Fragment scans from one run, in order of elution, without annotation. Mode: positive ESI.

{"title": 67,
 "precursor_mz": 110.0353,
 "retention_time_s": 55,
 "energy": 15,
 "mz": [110.0717],
 "ab": [1.00]}

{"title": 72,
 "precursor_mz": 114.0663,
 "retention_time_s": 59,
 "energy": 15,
 "mz": [113.0237],
 "ab": [1.00]}

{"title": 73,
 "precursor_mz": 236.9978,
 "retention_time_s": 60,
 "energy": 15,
 "mz": [103.0205,107.0248,111.0789,118.9178,122.0558,126.0681,136.9287,139.9572,144.9827,145.0863,164.0512,165.0632,196.0898,203.1382],
 "ab": [0.61,0.54,0.61,0.98,0.59,0.74,0.80,0.67,0.59,0.72,0.63,0.63,1.00,0.74]}

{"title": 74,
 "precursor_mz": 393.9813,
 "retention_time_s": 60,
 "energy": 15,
 "mz": [166.9613,182.0012,195.9268,201.9537,202.1082,205.0698,219.1115,220.1011,264.9341,265.0060,277.1233,283.1378,360.1327,378.0131],
 "ab": [0.33,0.34,0.36,1.00,0.33,0.46,0.47,0.42,0.39,0.39,0.45,0.39,0.32,0.50]}

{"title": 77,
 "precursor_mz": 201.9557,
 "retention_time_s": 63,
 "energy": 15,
 "mz": [114.0638,116.9749,119.9372,136.9330,145.0652,157.0753,160.0409,184.0769],
 "ab": [0.45,0.34,0.57,0.47,0.72,0.77,0.30,1.00]}

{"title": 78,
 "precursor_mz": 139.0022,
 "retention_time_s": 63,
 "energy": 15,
 "mz": [114.0448],
 "ab": [1.00]}

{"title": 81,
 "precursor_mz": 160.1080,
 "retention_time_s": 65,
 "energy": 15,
 "mz": [100.0750,102.0048,102.0639,110.1081,110.1426,114.0661,115.0545,119.0334,121.0495,129.1026,139.1076,149.9620],
 "ab": [0.62,0.52,0.47,0.76,0.53,0.44,1.00,0.79,0.56,0.56,0.44,0.68]}

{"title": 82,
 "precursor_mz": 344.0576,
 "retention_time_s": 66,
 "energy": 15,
 "mz": [110.0646,126.0555,130.9684,140.0733,168.1013,175.7841,182.9980,240.0833,243.0299,263.0508,264.0585,277.0202,281.0461,302.8869],
 "ab": [0.37,0.46,0.58,0.45,0.48,0.46,0.72,1.00,0.43,0.81,0.46,0.51,0.48,0.93]}

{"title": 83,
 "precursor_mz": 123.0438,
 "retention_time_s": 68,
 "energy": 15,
 "mz": [104.3630,107.0746],
 "ab": [0.31,1.00]}

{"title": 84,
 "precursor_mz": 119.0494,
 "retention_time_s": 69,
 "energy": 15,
 "mz": [107.0723],
 "ab": [1.00]}

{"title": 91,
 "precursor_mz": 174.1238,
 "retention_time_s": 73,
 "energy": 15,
 "mz": [115.8679,117.0696,120.8490,137.1371,137.1760,148.9814,166.1383],
 "ab": [0.67,1.00,0.86,0.75,0.85,0.93,0.71]}

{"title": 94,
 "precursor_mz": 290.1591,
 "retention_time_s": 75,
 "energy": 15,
 "mz": [101.0622,107.0269,111.0460,124.9916,137.0599,144.1035,147.0129,182.8770,188.9465,212.0933,215.0921,219.0998,228.0159,229.0897],
 "ab": [0.91,0.44,1.00,0.53,0.67,0.74,0.81,0.63,0.42,0.53,0.72,0.91,0.72,0.56]}

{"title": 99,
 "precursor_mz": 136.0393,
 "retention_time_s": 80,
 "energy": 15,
 "mz": [107.0748,111.0459],
 "ab": [1.00,0.79]}

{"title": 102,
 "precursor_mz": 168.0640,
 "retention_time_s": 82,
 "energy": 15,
 "mz": [122.0617,124.0714,125.0131,130.9980,151.0564,152.0360,152.0726,168.0673],
 "ab": [1.00,0.52,0.38,0.69,0.25,0.38,0.23,0.31]}

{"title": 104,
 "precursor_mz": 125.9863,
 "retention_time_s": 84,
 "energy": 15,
 "mz": [125.0620,125.0794],
 "ab": [0.70,1.00]}

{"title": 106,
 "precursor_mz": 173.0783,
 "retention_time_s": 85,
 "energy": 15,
 "mz": [101.0184,103.0572,108.9965,112.9923,115.0533,120.1304,126.1312,132.0767,141.0667,148.1454,155.1746,159.0680,173.0789],
 "ab": [1.00,0.46,0.80,0.83,0.49,0.51,0.49,0.71,0.43,0.69,0.54,0.46,0.91]}

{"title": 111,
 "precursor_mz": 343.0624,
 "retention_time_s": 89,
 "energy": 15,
 "mz": [122.9453,148.0418,167.0905,186.9914,211.0002,230.0302,246.1002,253.2405,257.0771,261.9117,263.2797,293.9241,300.1041,316.0271],
 "ab": [0.71,0.48,0.64,0.48,0.41,0.43,1.00,0.55,0.46,0.52,0.42,0.42,0.58,0.71]}

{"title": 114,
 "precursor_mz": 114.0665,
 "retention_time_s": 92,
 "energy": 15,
 "mz": [110.1822],
 "ab": [1.00]}

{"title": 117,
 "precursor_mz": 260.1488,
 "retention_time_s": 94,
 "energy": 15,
 "mz": [114.0682,116.0502,118.0641,122.9541,123.0429,144.0678,162.1144,185.8630,198.8654,201.0337,219.1701,235.0792,235.2591,254.1543],
 "ab": [0.16,0.14,0.13,0.19,1.00,0.24,0.23,0.32,0.27,0.20,0.24,0.19,0.13,0.16]}

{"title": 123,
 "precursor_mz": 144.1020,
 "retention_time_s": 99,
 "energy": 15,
 "mz": [115.0542,118.0630,133.0510,144.1003],
 "ab": [0.10,0.29,0.08,1.00]}

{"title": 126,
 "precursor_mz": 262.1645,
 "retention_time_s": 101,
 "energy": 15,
 "mz": [114.0700,133.0305,136.1541,144.1029,145.0509,146.0602,173.0245,173.0859,180.0981,187.1154,204.1445,206.0642,221.9861,262.1658],
 "ab": [0.25,0.24,0.21,0.30,0.45,0.20,0.21,0.44,0.20,0.27,0.23,0.27,0.23,1.00]}

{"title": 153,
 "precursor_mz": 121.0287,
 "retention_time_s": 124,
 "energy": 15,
 "mz": [105.0312],
 "ab": [1.00]}

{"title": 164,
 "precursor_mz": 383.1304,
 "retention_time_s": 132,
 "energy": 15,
 "mz": [106.0419,129.0650,167.0716,177.0555,185.0496,190.8485,192.1040,193.0139,193.1044,206.0804,209.1176,210.1107,300.9735,328.2233],
 "ab": [0.56,0.75,0.29,1.00,0.38,0.54,0.82,0.33,0.30,0.60,0.84,0.49,0.31,0.38]}

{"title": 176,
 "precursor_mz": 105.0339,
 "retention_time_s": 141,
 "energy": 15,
 "mz": [102.0495,105.0333],
 "ab": [1.00,0.85]}

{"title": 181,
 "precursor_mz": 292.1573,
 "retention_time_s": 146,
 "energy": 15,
 "mz": [130.0857,131.0863,148.9247,159.1150,162.1135,169.9913,212.8554,247.0469,266.0018,266.0481,268.3180,275.1429,292.1550,292.1611],
 "ab": [0.17,0.24,0.16,0.18,0.17,0.17,0.23,0.16,0.17,0.16,0.23,0.18,0.56,1.00]}

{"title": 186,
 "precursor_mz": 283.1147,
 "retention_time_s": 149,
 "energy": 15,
 "mz": [106.0650,107.1165,110.9081,129.0697,130.9216,152.0149,155.0847,197.9847,221.1159,226.0882,236.2029,248.1949,278.9206,283.1109],
 "ab": [0.43,0.44,0.34,0.46,0.44,0.49,0.43,0.47,0.34,0.56,0.41,0.35,0.47,1.00]}

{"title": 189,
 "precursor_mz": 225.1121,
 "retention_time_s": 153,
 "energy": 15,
 "mz": [108.0427,113.0727,118.9381,120.0776,138.0941,140.0503,147.0450,147.0941,148.0075,151.9249,154.0589,175.0924,186.0534,222.0381],
 "ab": [0.38,0.44,0.46,0.39,0.59,0.40,0.46,0.51,0.56,0.63,0.75,0.56,1.00,0.41]}

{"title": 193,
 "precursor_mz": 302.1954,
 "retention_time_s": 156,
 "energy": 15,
 "mz": [105.0737,118.0374,128.8741,131.0482,161.0284,163.1216,165.1169,169.1027,174.0211,194.0937,199.0644,200.1029,216.0800,226.0796],
 "ab": [0.59,0.57,0.59,0.50,0.50,0.72,0.54,0.96,0.54,0.96,0.72,0.52,1.00,0.80]}

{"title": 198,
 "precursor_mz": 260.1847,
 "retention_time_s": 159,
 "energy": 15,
 "mz": [130.0667,137.0585,144.0464,145.1022,147.0426,152.0656,175.0400,177.9673,177.9734,181.0504,191.9906,193.1410,218.9954,252.9627],
 "ab": [0.84,0.58,0.82,0.70,0.70,0.52,1.00,0.81,0.94,0.56,0.70,0.56,0.52,0.56]}

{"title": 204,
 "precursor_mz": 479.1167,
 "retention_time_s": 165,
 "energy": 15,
 "mz": [117.0723,139.9960,180.9829,197.0802,244.0918,261.0347,269.1600,273.0582,303.0834,303.1340,349.1046,350.0273,360.1084,378.1130],
 "ab": [0.34,0.39,0.28,1.00,0.57,0.27,0.28,0.38,0.63,0.43,0.69,0.30,0.36,0.52]}

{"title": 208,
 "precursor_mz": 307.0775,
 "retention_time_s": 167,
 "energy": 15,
 "mz": [108.0458,147.0146,147.9835,154.0658,156.0745,157.0338,163.0067,164.9906,165.0217,174.9857,190.9977,206.0801,233.0986,245.1063],
 "ab": [0.34,0.13,0.19,0.19,0.15,0.14,1.00,0.14,0.16,0.15,0.14,0.16,0.30,0.20]}

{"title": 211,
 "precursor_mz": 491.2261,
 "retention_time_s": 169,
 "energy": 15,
 "mz": [133.1606,159.1177,167.0869,169.1020,189.0894,197.1318,211.1093,219.1137,222.0439,223.8871,236.0351,249.1294,425.8591,433.0407],
 "ab": [0.93,0.75,1.00,0.81,0.67,0.58,0.64,0.69,0.68,0.58,0.83,0.65,0.66,0.80]}

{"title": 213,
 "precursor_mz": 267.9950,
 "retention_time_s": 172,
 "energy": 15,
 "mz": [108.0563,114.8390,120.0515,121.0656,135.0442,139.9818,143.0718,153.0888,159.9076,186.0602,207.9815,222.1203,233.7613,251.1054],
 "ab": [0.80,0.59,0.70,0.63,0.61,0.71,0.54,0.59,1.00,0.51,0.56,0.54,0.88,0.88]}

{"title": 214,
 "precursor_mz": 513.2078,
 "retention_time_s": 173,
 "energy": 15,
 "mz": [137.0604,156.0777,172.8670,175.0385,183.1165,185.1319,241.1197,259.2055,260.0001,285.1793,285.1870,315.3466,337.1030,341.0481],
 "ab": [0.29,0.19,0.23,0.19,0.33,0.29,0.24,0.40,0.28,1.00,0.56,0.34,0.23,0.38]}

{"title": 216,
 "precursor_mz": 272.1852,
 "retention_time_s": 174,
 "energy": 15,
 "mz": [115.8552,123.0459,145.1084,165.0703,174.1741,189.0210,193.0591,202.0842,214.1134,220.0524,229.8764,255.0456,267.3007,272.1830],
 "ab": [0.11,0.10,0.13,0.16,0.24,0.14,0.12,0.11,0.12,0.12,0.13,0.11,0.13,1.00]}

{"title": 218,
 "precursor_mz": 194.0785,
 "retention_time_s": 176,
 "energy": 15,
 "mz": [101.9740,121.0306,131.0784,135.0445,138.0659,162.0193,165.0664,178.0779],
 "ab": [0.39,0.61,1.00,0.39,0.66,0.42,0.87,0.82]}

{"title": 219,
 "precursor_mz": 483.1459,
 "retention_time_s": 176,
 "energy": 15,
 "mz": [140.9882,171.1177,205.1245,234.0187,262.1412,267.0970,268.0015,269.0544,309.1739,361.0310,419.7527,427.2194,437.6870,468.3217],
 "ab": [0.71,0.39,0.56,1.00,0.46,0.67,0.54,0.52,0.49,0.64,0.48,0.41,0.61,0.56]}

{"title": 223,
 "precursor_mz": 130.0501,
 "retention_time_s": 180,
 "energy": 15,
 "mz": [121.8421],
 "ab": [1.00]}

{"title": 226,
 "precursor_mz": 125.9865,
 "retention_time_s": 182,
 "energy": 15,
 "mz": [108.1191,113.9083,115.8850,116.0209],
 "ab": [0.93,0.75,0.68,1.00]}

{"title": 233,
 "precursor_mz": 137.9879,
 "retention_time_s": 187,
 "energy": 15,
 "mz": [107.7506,109.0784,125.0565],
 "ab": [0.47,0.88,1.00]}

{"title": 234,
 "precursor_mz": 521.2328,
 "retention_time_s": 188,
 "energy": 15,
 "mz": [137.0631,162.0600,181.0473,200.1091,217.0558,226.0862,265.0848,309.1480,342.1791,344.1402,344.1479,346.1097,479.0766,511.1199],
 "ab": [1.00,0.54,0.44,0.63,0.42,0.49,0.93,0.49,0.44,0.48,0.60,0.49,0.47,1.00]}

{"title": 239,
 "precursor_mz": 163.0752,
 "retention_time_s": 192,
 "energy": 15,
 "mz": [119.0477],
 "ab": [1.00]}

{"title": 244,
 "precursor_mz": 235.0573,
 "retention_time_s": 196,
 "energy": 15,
 "mz": [103.0539,115.0541,118.0766,120.0804,121.0843,130.0676,133.0659,134.0987,135.0794,178.0603,190.0884,195.0671,195.7736,219.1758],
 "ab": [0.43,0.10,0.09,1.00,0.10,0.10,0.14,0.10,0.08,0.09,0.09,0.11,0.13,0.09]}

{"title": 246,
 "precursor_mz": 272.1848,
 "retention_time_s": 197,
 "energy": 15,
 "mz": [107.0838,115.0542,118.9778,121.9120,155.8600,161.8658,178.8953,194.9177,196.0711,196.1447,204.0653,237.0159,251.0819,272.1884],
 "ab": [0.72,0.89,0.53,0.56,0.49,0.63,1.00,0.49,0.59,0.72,0.79,0.52,0.72,0.88]}

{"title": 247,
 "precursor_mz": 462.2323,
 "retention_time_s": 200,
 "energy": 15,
 "mz": [107.0884,108.0883,153.0186,201.1278,203.0602,231.0826,284.0182,289.1393,319.0016,324.0647,326.9749,409.9575,448.7665,462.2325],
 "ab": [0.27,0.28,0.34,0.40,0.41,0.29,0.29,0.46,0.31,0.29,0.31,0.32,0.44,1.00]}

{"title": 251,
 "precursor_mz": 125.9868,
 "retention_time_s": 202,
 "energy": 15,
 "mz": [102.4478,107.9758,110.6908,111.4013,114.4352,117.5361,124.0316],
 "ab": [0.44,0.53,0.76,0.68,0.59,0.65,1.00]}

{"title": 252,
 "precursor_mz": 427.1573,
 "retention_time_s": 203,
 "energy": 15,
 "mz": [150.0374,153.0513,159.1488,215.1444,218.0225,233.1169,236.0928,251.0928,251.1170,304.7948,312.1299,359.0851,382.4048,411.1079],
 "ab": [0.55,0.42,0.48,0.40,0.38,0.46,0.37,1.00,0.38,0.82,0.35,0.63,0.34,0.42]}

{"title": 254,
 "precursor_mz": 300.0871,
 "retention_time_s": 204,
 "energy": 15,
 "mz": [149.0222,168.0166,189.0830,200.1223,210.9270,251.9274],
 "ab": [0.91,1.00,0.62,0.62,0.79,1.00]}

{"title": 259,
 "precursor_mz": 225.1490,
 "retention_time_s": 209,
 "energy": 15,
 "mz": [110.9700,116.9616,128.0596,131.9836,137.0457,138.0033,140.0678,168.0959,176.9007,179.0825,187.1054,195.1002,213.0945,225.1508],
 "ab": [0.33,0.24,0.33,0.23,0.37,0.23,0.26,0.21,0.29,0.25,0.29,1.00,0.29,0.31]}

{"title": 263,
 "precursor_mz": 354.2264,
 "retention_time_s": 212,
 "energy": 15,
 "mz": [129.0692,133.9438,140.0733,144.1014,151.0083,156.0177,163.0776,166.9983,171.0558,184.0651,230.9968,244.7838,277.2265,301.1057],
 "ab": [0.43,0.57,0.70,0.56,0.41,0.50,0.64,0.54,0.30,0.41,0.44,0.47,1.00,0.29]}

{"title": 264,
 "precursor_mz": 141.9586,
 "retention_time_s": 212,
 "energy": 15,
 "mz": [106.5982,123.4331,129.3913],
 "ab": [0.79,0.55,1.00]}

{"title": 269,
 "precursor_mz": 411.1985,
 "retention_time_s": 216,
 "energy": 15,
 "mz": [136.0574,147.9809,170.0587,174.0657,210.0256,212.8018,235.1664,235.1747,240.7746,252.2229,257.1020,283.0432,318.9804,341.9838],
 "ab": [1.00,0.59,0.61,0.59,0.70,0.68,0.87,0.65,0.77,0.59,0.64,0.76,0.77,0.75]}

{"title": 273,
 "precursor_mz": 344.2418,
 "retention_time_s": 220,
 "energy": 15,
 "mz": [108.0120,118.0414,119.0883,137.1319,147.0822,151.0760,162.1117,184.9470,199.0259,241.0887,266.0976,306.9600,339.7952,344.2415],
 "ab": [0.17,0.12,0.17,0.27,0.17,0.46,0.14,0.13,0.18,0.13,0.14,0.19,0.31,1.00]}

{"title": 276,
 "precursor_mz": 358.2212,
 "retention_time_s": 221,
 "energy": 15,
 "mz": [175.0085,177.8621,189.8410,226.1597,237.0764,261.9446,262.2338,264.0086,264.9706,274.8481,278.8788,300.1534,331.6876,358.2175],
 "ab": [0.54,0.52,0.49,0.60,0.78,0.67,0.57,0.64,0.57,0.61,1.00,0.60,0.81,0.72]}

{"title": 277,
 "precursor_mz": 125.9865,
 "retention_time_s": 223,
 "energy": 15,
 "mz": [103.0547,115.9634],
 "ab": [1.00,0.70]}

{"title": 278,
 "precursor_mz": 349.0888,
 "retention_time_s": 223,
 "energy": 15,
 "mz": [105.0736,130.0651,144.0799,161.0052,161.1336,179.0795,187.0454,189.0925,206.0645,257.8249,262.8604,279.0125,316.0533,341.2098],
 "ab": [0.62,0.82,0.56,0.60,1.00,0.91,0.69,0.62,0.76,0.56,0.60,0.67,0.87,0.96]}

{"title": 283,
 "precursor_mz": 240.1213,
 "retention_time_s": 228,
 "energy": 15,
 "mz": [105.0704,113.9856,119.0882,121.1000,134.9757,135.0268,155.9466,158.9744,159.9929,183.0466,183.0674],
 "ab": [0.63,0.63,0.95,0.63,0.61,0.58,0.37,0.58,0.41,1.00,0.78]}

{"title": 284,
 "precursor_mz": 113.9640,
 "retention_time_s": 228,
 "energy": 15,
 "mz": [114.0671],
 "ab": [1.00]}

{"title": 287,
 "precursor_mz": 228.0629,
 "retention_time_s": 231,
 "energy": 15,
 "mz": [100.9339,101.0205,159.8010,159.9979,160.0536,169.0633,187.0078,199.0721,205.1806],
 "ab": [0.89,0.49,0.57,0.85,0.40,0.43,1.00,0.36,0.34]}

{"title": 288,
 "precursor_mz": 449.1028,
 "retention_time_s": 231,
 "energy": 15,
 "mz": [133.0685,147.0431,153.0188,198.0189,273.0708,273.0799,273.1089,274.0804,274.0907,274.1028,274.1172,274.1539,275.0841,300.9612],
 "ab": [0.08,0.14,0.41,0.08,0.21,0.35,1.00,0.08,0.08,0.15,0.16,0.09,0.10,0.08]}

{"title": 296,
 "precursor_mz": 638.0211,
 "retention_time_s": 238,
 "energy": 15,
 "mz": [108.0526,144.0771,145.0623,156.8402,167.0462,175.1207,342.2266,483.2589,486.2976,543.3236,558.3096,585.0064,613.3664,638.0233],
 "ab": [0.70,0.77,1.00,0.67,0.66,0.94,0.76,0.78,0.73,1.00,0.80,0.68,0.68,0.85]}

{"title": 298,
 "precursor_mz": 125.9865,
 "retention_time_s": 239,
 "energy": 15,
 "mz": [118.4074],
 "ab": [1.00]}

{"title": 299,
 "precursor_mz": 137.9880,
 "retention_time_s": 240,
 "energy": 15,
 "mz": [121.0388,131.4834],
 "ab": [1.00,0.38]}

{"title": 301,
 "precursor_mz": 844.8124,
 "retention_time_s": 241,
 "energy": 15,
 "mz": [147.9966,169.9806,326.8068,422.8002,518.8660,522.1002,538.2349,559.3014,592.6305,679.8511,681.7570,708.3401,739.1697,785.9135],
 "ab": [1.00,0.58,0.68,0.55,0.72,0.79,0.64,0.58,0.79,0.75,0.72,0.55,0.55,0.74]}

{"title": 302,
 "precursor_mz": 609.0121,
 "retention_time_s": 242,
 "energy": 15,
 "mz": [154.9662,295.1836,340.0405,357.0927,366.2137,371.1554,403.3024,407.1253,471.2621,476.4892,483.6811,543.3145,551.3958,587.2846],
 "ab": [0.86,0.77,0.59,0.95,1.00,0.59,0.70,0.86,0.57,0.89,0.61,0.68,0.89,0.59]}

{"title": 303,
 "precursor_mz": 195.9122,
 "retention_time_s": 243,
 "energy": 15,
 "mz": [116.9288,120.9890,124.0763,154.0813],
 "ab": [0.69,0.94,1.00,0.44]}

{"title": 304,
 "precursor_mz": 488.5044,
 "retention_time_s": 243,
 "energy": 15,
 "mz": [131.0809,143.0847,187.0669,188.0674,202.0930,261.1837,267.0859,293.1080,313.1576,313.1649,316.1586,375.2248,385.7073,386.0014],
 "ab": [0.34,0.37,0.29,0.44,0.33,0.65,0.34,0.40,1.00,0.31,0.49,0.40,0.40,0.34]}

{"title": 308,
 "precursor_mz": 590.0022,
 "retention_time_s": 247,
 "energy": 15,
 "mz": [125.0691,173.9605,217.1153,227.1094,253.0249,301.8976,320.1349,324.9768,352.1005,361.0535,428.7209,457.3392,477.1340,539.0413],
 "ab": [0.49,1.00,0.73,0.64,0.53,0.98,0.89,0.82,0.62,0.53,0.56,0.71,0.73,0.69]}

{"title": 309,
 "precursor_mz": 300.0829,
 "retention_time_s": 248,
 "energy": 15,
 "mz": [100.0187,127.0566,128.8714,139.0072,151.9952,153.0179,163.9864,167.0030,170.0424,175.1061,188.8760,205.0204,225.1012,228.0695],
 "ab": [0.91,0.52,0.45,0.59,0.55,1.00,0.52,0.57,0.45,1.00,0.68,0.52,0.52,0.61]}

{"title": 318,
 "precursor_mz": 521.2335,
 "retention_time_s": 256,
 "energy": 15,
 "mz": [116.0349,133.1051,155.0840,181.0063,205.8260,210.0062,227.1062,257.1194,258.8289,259.9254,306.0748,306.1027,332.0501,333.0567],
 "ab": [1.00,0.48,0.83,0.65,0.73,0.45,0.73,0.52,0.45,0.45,0.50,0.60,0.88,1.00]}

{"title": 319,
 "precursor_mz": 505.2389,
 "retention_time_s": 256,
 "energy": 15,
 "mz": [130.0627,152.0834,171.0257,175.0775,202.0453,213.0385,217.0817,237.1617,243.0609,265.1143,343.1957,391.9052,414.4926,505.2329],
 "ab": [0.54,0.51,0.63,0.63,0.35,0.68,0.39,0.82,0.33,1.00,0.63,0.37,0.88,0.84]}

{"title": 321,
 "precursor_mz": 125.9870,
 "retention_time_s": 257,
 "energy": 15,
 "mz": [107.3758,110.6366,122.7654],
 "ab": [0.57,1.00,0.97]}

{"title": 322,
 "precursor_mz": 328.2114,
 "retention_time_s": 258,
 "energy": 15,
 "mz": [130.0684,145.1023,153.0264,166.9744,167.0760,175.9378,184.0905,191.0902,200.1559,207.0853,226.8987,227.8825,228.0689,315.7325],
 "ab": [1.00,0.48,0.45,0.66,0.78,0.43,0.62,0.57,0.52,0.45,0.60,0.74,0.83,0.45]}

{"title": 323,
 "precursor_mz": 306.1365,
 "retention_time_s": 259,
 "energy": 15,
 "mz": [116.9751,118.0769,124.0033,131.0853,141.0722,145.1006,166.0842,172.9776,174.0629,215.0803,222.1243,245.9937,295.9089,303.0361],
 "ab": [0.30,0.36,0.29,0.22,0.60,0.23,0.70,0.40,0.22,1.00,0.41,0.47,0.30,0.58]}

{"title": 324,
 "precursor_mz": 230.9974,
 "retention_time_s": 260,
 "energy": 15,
 "mz": [117.9961,118.0674,124.0110,140.1357,144.1361,152.0575,154.0218,159.1150,170.9150,172.9790,205.0678],
 "ab": [0.33,0.25,0.39,0.37,0.66,0.29,1.00,0.27,0.58,0.40,0.54]}

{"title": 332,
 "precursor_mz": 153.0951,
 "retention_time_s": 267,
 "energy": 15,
 "mz": [115.9403],
 "ab": [1.00]}

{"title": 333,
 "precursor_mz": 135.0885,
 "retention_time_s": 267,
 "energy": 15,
 "mz": [107.0648],
 "ab": [1.00]}

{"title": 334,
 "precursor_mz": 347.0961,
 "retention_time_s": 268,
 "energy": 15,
 "mz": [107.0616,107.0655,121.0386,135.0873,140.0053,149.0264,149.0976,158.9965,161.0304,172.0404,233.7854,248.7975,311.0902,325.7016],
 "ab": [0.62,0.69,0.58,0.77,0.57,0.62,0.67,0.48,0.60,0.67,0.44,0.52,1.00,0.50]}

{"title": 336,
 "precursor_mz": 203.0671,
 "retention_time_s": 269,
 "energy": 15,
 "mz": [101.8772,107.0679,108.9278,118.9324,120.0238,121.9466,133.1171,133.9890,146.0875,147.0472,161.9330,165.8687,169.9183,197.8266],
 "ab": [0.42,0.76,0.51,0.53,0.42,0.40,1.00,0.87,0.56,0.44,0.58,0.42,0.49,0.76]}

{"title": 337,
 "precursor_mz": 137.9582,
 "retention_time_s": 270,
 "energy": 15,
 "mz": [101.0990],
 "ab": [1.00]}

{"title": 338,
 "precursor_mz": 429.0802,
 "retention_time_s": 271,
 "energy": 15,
 "mz": [114.1189,119.0628,120.9639,191.0408,192.8425,215.0607,223.1004,253.0675,253.0838,253.0892,309.3300,366.7265,370.8064,391.0589],
 "ab": [0.38,0.69,0.30,0.46,0.32,0.34,0.52,0.36,0.97,1.00,0.32,0.38,0.37,0.38]}

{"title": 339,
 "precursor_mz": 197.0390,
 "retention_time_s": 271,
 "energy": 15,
 "mz": [115.9412,157.5379],
 "ab": [0.46,1.00]}

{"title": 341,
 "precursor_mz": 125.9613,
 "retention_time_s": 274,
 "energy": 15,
 "mz": [102.0771,110.0188,111.8587,113.9573,122.8761],
 "ab": [0.38,0.57,1.00,0.55,0.61]}

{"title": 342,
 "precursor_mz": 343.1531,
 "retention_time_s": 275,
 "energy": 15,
 "mz": [131.0976,132.9482,133.0710,155.0540,159.0804,165.0194,170.0383,185.0968,259.0754,262.8917,291.7121,311.9025,312.7423,322.0019],
 "ab": [1.00,0.71,0.45,0.71,0.81,0.36,0.40,0.52,0.36,0.67,0.57,0.50,0.64,0.76]}

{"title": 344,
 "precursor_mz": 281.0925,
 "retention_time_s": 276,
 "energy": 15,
 "mz": [116.0293,134.0672,134.0715,135.0705,148.0838,176.0732,193.8740,197.0901,207.1786,210.0920,216.0101,239.0902,239.2350,267.8004],
 "ab": [0.81,0.75,0.69,0.33,1.00,0.31,0.32,0.32,0.33,0.45,0.49,0.44,0.49,0.42]}

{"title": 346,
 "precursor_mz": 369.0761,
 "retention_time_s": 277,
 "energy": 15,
 "mz": [105.0502,149.9371,188.8315,193.0808,194.0829,216.9884,221.2208,232.7360,271.0431,283.9998,298.7819,310.0190,311.9274,369.0750],
 "ab": [0.10,0.10,0.11,1.00,0.19,0.13,0.10,0.13,0.15,0.11,0.19,0.10,0.12,0.84]}

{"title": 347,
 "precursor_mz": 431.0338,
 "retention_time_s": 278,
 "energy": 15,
 "mz": [110.9516,115.0151,122.9876,140.9953,191.0349,269.0583,281.0470,297.0378,298.0461,325.0305,349.0195,385.0348,386.0390,391.0539],
 "ab": [0.46,0.20,0.31,0.16,1.00,0.18,0.32,0.64,0.22,0.47,0.16,0.40,0.23,0.55]}

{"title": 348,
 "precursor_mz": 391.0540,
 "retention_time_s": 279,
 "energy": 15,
 "mz": [117.0437,124.9610,148.9936,150.9965,213.0438,215.0594,242.2241,298.2974,331.0439,332.9904,343.8108,373.0529,391.0490,391.0589],
 "ab": [0.26,0.16,0.27,0.22,0.17,0.45,0.25,0.16,0.31,0.19,0.22,0.17,0.52,1.00]}

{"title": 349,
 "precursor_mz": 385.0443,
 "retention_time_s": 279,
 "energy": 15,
 "mz": [168.1610,183.0632,189.8295,200.7863,212.0310,212.1277,231.1236,233.9444,272.0296,283.0235,284.9631,298.0784,312.2025,345.2345],
 "ab": [0.59,0.46,0.41,0.56,0.46,0.56,0.49,1.00,0.51,0.66,0.51,0.51,0.46,0.51]}

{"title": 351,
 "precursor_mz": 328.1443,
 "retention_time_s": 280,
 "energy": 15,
 "mz": [105.0495,107.0650,132.9384,134.0835,167.0449,168.0597,182.7970,213.0770,213.0861,220.8858,231.8939,247.0814,249.7691,315.7073],
 "ab": [0.36,1.00,0.43,0.42,0.39,0.28,0.29,0.43,0.34,0.28,0.30,0.39,0.28,0.35]}

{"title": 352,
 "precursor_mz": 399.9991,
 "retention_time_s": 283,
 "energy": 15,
 "mz": [132.0613,143.0030,181.0448,188.9610,242.0156,244.9644,257.9750,277.9790,290.9450,307.8735,334.9393,335.7832,341.1404,358.2411],
 "ab": [0.94,0.47,1.00,0.84,0.81,0.66,0.75,0.72,0.72,0.50,0.84,0.56,0.44,0.59]}

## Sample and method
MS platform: Waters SYNAPT G2-S
